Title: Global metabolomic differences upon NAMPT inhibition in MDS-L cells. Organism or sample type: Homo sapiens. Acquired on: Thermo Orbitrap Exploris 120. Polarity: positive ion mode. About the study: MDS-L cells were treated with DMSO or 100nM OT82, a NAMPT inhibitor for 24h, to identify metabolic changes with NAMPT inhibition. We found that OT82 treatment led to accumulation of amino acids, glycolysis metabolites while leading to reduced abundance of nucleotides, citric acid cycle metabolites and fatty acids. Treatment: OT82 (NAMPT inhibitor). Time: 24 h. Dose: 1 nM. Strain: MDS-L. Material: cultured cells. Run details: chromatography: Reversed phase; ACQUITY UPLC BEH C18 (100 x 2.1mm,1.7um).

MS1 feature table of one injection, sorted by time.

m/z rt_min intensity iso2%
226.012 2.09 5.7e4 -
788.558 2.09 5.7e4 -
166.098 2.09 5.5e4 -
227.955 2.09 5.5e4 -
381.243 2.09 5.3e4 -
311.221 2.09 4.9e4 -
135.081 2.09 4.6e4 -
479.225 2.10 4.7e5 -
409.220 2.10 2.7e5 -
90.008 2.10 2.2e5 -
416.353 2.10 2.1e5 -
766.539 2.10 1.6e5 -
806.569 2.10 1.4e5 -
420.764 2.10 1.3e5 -
372.882 2.10 1.3e5 -
788.611 2.10 1.1e5 -
781.556 2.10 1.0e5 -
814.689 2.10 9.9e4 -
718.576 2.10 9.0e4 -
474.270 2.10 8.9e4 -
163.991 2.10 8.2e4 -
727.565 2.10 7.8e4 -
769.593 2.10 7.6e4 -
836.617 2.10 7.0e4 -
420.885 2.10 6.9e4 -
518.442 2.10 6.5e4 -
495.199 2.10 5.5e4 -
398.327 2.10 4.1e5 -
809.588 2.10 2.4e5 -
362.926 2.10 2.1e5 -
408.258 2.10 1.6e5 -
227.125 2.10 1.6e5 -
205.017 2.10 1.6e5 -
755.540 2.10 1.6e5 -
195.174 2.10 1.4e5 -
804.552 2.10 1.3e5 -
248.170 2.10 9.7e4 -
830.568 2.10 8.5e4 -
740.523 2.10 8.4e4 -
337.235 2.10 8.0e4 -
